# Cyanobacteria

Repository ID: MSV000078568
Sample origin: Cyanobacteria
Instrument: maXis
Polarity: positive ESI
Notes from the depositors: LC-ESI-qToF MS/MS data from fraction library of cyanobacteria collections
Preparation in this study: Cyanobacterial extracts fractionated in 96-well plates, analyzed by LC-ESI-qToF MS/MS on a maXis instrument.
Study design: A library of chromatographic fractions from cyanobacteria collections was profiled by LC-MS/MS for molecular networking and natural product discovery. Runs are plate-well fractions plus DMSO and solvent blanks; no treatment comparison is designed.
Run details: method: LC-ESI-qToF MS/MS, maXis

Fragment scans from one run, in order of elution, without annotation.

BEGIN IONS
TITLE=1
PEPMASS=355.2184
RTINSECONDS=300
157.126 26
169.011 24
214.077 24
230.143 25
249.151 24
264.987 26
269.922 27
325.179 100
332.297 24
353.264 27
END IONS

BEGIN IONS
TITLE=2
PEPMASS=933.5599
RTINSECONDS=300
478.233 100
479.236 25
480.231 31
481.232 6
END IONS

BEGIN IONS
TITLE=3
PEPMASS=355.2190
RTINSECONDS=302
109.101 64
167.099 36
169.101 35
205.096 35
248.099 42
268.139 35
285.026 38
325.178 100
326.180 54
353.221 38
END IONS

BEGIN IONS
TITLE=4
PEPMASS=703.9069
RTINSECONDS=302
424.222 32
438.164 21
457.251 20
475.225 100
475.719 57
476.220 72
476.723 46
477.225 33
494.201 31
496.201 21
END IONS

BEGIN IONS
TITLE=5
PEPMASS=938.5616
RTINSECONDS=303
478.232 92
479.235 51
480.230 100
481.232 29
482.234 8
END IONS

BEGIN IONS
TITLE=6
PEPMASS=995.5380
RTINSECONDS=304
432.194 25
438.168 67
439.175 24
478.232 77
479.229 21
494.194 34
496.195 22
540.204 100
541.206 32
542.199 20
END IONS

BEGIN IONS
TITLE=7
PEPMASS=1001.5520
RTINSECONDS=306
440.165 12
478.232 100
479.237 34
480.231 36
481.235 13
540.201 8
541.207 8
542.200 22
546.209 15
548.217 11
END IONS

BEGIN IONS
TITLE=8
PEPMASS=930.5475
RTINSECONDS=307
478.232 100
479.235 20
480.229 17
END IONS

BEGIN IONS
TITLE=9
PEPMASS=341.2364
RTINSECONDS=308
138.043 21
174.097 20
179.115 20
231.135 19
269.059 20
277.176 100
278.188 41
295.157 28
323.193 42
339.189 45
END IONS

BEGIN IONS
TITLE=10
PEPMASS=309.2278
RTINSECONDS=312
121.054 10
171.103 8
207.097 100
208.100 9
230.073 7
235.124 12
241.095 8
245.051 12
266.125 8
307.227 8
END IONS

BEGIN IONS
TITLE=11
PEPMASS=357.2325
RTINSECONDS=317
189.087 12
229.118 43
270.157 100
271.159 14
311.162 59
312.161 17
339.177 13
355.130 13
355.187 67
355.277 22
END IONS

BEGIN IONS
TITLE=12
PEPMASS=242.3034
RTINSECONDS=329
120.971 47
136.930 68
162.973 100
181.121 48
183.117 62
185.131 48
199.125 61
226.114 48
229.778 60
240.113 52
END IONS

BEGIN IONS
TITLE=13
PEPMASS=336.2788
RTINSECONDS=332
49.930 5
143.891 5
180.099 4
206.112 100
207.116 22
257.114 4
263.243 5
276.183 6
295.152 5
318.235 11
END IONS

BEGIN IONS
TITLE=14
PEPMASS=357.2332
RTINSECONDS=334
173.089 5
213.118 4
231.098 9
270.159 7
271.128 7
272.134 4
279.190 100
280.193 13
339.194 6
355.187 6
END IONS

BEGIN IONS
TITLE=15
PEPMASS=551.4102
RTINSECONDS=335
263.129 85
264.131 12
281.141 67
282.141 11
295.156 73
296.157 19
299.151 15
313.166 100
314.170 16
331.178 22
END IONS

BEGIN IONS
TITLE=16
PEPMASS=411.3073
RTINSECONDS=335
156.038 85
233.744 44
239.127 55
240.131 100
241.126 52
255.121 48
269.127 59
281.129 55
302.165 53
393.255 79
END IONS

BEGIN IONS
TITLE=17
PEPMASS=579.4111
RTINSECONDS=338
242.282 24
279.190 39
295.157 18
301.173 100
302.172 35
321.129 15
321.183 15
322.139 15
576.316 16
577.336 15
END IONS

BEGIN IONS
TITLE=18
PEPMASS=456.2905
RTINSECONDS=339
162.998 10
165.052 16
165.070 15
183.016 23
187.158 11
200.045 29
312.181 11
424.225 100
425.228 43
426.222 31
END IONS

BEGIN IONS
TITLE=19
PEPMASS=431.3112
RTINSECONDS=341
113.075 54
158.191 59
240.197 55
248.103 52
265.082 53
349.141 57
357.199 56
363.135 100
373.175 65
429.258 95
END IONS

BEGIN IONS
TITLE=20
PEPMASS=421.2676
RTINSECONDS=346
158.974 53
199.018 64
221.114 55
257.143 56
288.920 58
321.137 100
341.202 79
343.229 59
373.160 98
418.208 74
END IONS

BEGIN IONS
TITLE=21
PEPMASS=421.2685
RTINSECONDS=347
321.141 20
341.208 100
342.210 20
343.210 19
366.125 17
376.164 19
385.226 19
418.256 19
419.274 24
419.286 28
END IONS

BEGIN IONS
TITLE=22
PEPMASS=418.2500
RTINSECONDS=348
146.979 43
151.109 26
179.957 26
203.036 27
221.050 38
221.081 30
294.135 27
341.205 100
373.165 39
418.256 48
END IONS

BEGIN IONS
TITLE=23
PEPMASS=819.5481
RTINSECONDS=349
177.097 12
197.063 9
255.119 10
268.025 9
285.143 8
421.227 100
422.231 35
426.287 10
649.286 9
816.067 10
END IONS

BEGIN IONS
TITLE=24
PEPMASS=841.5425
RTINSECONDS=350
432.226 100
433.227 26
434.224 29
435.225 7
END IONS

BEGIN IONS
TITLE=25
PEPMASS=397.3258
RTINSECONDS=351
199.069 39
211.126 42
254.183 84
269.095 44
286.176 34
299.162 82
317.204 56
323.220 75
379.278 100
380.281 42
END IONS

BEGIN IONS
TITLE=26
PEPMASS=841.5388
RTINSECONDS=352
432.227 100
433.229 21
434.224 23
435.228 7
END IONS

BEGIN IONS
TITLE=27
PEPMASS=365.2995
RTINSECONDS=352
197.075 86
240.049 54
248.124 50
287.903 55
300.883 50
301.168 60
347.254 100
363.140 97
363.188 96
363.253 56
END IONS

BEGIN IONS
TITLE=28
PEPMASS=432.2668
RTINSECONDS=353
432.229 100
END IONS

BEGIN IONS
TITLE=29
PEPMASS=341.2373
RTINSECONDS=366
105.027 23
119.078 24
123.018 25
163.073 48
163.145 35
183.138 22
226.083 44
325.214 41
339.196 100
339.247 29
END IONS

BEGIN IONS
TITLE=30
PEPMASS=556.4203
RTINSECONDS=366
121.087 63
131.103 62
155.086 60
205.047 69
205.121 63
260.194 100
262.282 63
367.041 64
491.084 70
505.985 67
END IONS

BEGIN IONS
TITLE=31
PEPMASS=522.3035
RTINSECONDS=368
99.072 31
232.128 33
267.165 35
279.195 31
413.206 31
486.278 100
487.284 61
502.365 34
519.034 31
520.255 52
END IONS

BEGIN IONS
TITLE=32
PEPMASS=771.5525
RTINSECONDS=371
265.081 84
267.146 81
275.103 98
293.144 83
375.254 100
389.200 83
397.284 88
399.115 97
434.231 83
688.456 84
END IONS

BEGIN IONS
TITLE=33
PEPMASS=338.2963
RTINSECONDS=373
112.112 32
140.104 52
158.115 100
159.117 27
193.163 27
222.117 27
248.244 29
294.920 28
295.197 29
319.289 43
END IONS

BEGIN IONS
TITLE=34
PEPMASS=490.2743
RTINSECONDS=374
171.124 74
199.033 78
237.156 88
300.276 100
319.143 76
357.198 79
358.185 72
414.694 80
447.884 85
479.327 79
END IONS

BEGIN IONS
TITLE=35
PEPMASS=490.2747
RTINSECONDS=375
107.088 84
160.933 76
277.887 80
288.918 84
296.895 79
334.026 83
372.684 76
448.296 77
460.200 100
488.250 96
END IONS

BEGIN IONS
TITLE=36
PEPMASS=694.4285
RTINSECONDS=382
250.791 45
256.104 50
328.117 43
341.265 46
359.222 68
419.231 48
430.231 45
483.212 69
595.296 62
691.423 100
END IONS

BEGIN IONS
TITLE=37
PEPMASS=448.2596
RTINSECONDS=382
78.987 39
221.160 38
236.109 39
329.286 40
336.867 46
392.945 42
396.092 40
432.298 38
446.290 100
446.320 97
END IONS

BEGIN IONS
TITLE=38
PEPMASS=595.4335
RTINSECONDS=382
95.088 50
216.097 60
243.116 50
249.044 50
301.144 100
342.203 53
347.177 56
392.188 59
471.265 60
539.975 56
END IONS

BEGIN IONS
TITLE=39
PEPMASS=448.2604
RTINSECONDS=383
131.000 65
267.134 59
301.208 62
316.659 73
318.980 74
337.234 100
346.128 61
370.337 65
383.213 62
446.240 86
END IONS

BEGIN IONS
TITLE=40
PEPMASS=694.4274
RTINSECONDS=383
142.088 27
197.113 26
233.185 26
251.081 24
359.157 25
363.163 26
482.223 100
483.219 63
596.294 40
675.469 25
END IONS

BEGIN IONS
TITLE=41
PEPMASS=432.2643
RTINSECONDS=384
133.100 67
137.026 63
144.078 76
151.075 73
225.138 89
237.025 80
364.285 87
366.311 79
429.248 65
429.318 100
END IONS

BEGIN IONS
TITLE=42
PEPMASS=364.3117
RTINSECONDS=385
121.061 20
122.054 18
123.062 18
221.172 100
250.174 63
262.175 85
299.202 21
346.270 34
347.274 36
362.242 20
END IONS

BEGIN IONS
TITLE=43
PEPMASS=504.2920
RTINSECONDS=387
111.039 69
262.182 52
290.209 54
305.207 72
359.207 50
444.233 100
446.224 76
485.344 76
500.480 71
502.316 61
END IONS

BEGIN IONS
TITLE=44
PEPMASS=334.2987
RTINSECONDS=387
109.062 14
144.980 14
166.092 15
177.926 14
197.220 15
216.975 18
235.127 100
278.115 14
319.224 23
332.326 16
END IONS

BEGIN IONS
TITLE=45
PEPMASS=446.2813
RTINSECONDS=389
175.141 64
191.956 74
195.059 100
201.031 65
281.204 62
377.193 67
381.199 69
399.234 86
444.278 71
444.337 79
END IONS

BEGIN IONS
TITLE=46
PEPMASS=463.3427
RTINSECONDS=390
109.097 67
111.042 82
230.076 61
246.968 61
287.099 65
312.070 61
337.162 100
381.196 63
388.344 63
419.399 66
END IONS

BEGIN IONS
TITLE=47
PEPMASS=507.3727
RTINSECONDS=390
145.099 54
199.088 55
264.164 51
265.105 49
360.159 98
371.224 55
381.207 51
488.652 57
504.255 97
505.240 100
END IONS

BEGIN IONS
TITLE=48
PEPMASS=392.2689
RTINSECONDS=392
168.055 59
169.039 100
171.034 42
173.043 35
222.124 27
232.109 50
311.683 27
368.915 29
374.697 27
389.266 39
END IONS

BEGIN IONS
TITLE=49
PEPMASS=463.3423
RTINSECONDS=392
131.086 57
133.031 64
161.049 53
165.083 56
199.090 100
218.073 53
337.161 74
350.308 54
363.210 55
377.182 65
END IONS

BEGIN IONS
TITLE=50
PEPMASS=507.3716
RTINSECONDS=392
114.052 67
171.061 67
315.151 66
330.162 92
342.153 100
360.153 85
361.187 66
381.223 82
459.161 71
462.206 90
END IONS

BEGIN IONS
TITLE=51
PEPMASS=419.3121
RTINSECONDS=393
168.054 10
169.036 12
186.063 12
203.101 12
239.123 20
295.187 15
341.205 11
343.224 18
392.234 100
417.263 12
END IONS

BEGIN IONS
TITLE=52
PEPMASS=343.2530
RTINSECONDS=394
75.951 11
119.080 9
144.168 8
170.931 8
185.828 9
187.182 8
248.130 9
327.297 9
341.202 33
341.265 100
END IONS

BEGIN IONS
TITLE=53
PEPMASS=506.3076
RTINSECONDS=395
145.103 53
263.128 61
288.181 58
296.875 53
345.791 48
360.156 61
362.200 54
372.274 54
497.183 49
504.249 100
END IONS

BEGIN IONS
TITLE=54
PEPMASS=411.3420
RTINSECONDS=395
155.024 93
157.021 26
172.049 43
174.051 13
295.190 39
296.193 13
323.210 11
378.217 100
379.224 35
380.219 36
END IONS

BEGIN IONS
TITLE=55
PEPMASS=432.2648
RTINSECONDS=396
226.952 100
231.153 43
234.143 44
292.259 48
348.030 46
364.282 97
372.007 44
389.127 51
429.263 46
429.321 50
END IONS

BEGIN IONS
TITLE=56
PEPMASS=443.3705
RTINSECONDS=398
166.064 61
201.113 57
217.122 60
234.148 100
301.117 60
353.194 63
360.655 59
397.149 58
405.286 63
425.232 60
END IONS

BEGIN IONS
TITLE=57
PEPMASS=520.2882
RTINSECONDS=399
164.076 41
192.105 41
205.170 41
363.188 40
396.364 49
444.230 49
456.751 41
517.370 82
518.259 61
518.378 100
END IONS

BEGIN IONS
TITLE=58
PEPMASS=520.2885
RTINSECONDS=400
278.036 40
317.223 34
341.198 37
368.114 38
432.222 45
468.775 35
506.403 39
517.371 100
518.294 39
518.368 96
END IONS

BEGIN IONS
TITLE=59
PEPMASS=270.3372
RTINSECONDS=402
136.125 82
141.943 69
157.096 75
168.107 74
213.094 74
214.051 92
227.263 82
241.105 100
254.235 74
266.067 80
END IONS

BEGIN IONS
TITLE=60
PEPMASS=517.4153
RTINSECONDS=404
163.104 74
174.134 72
207.033 75
247.094 71
247.141 74
311.175 74
437.726 77
446.240 100
447.261 72
498.256 71
END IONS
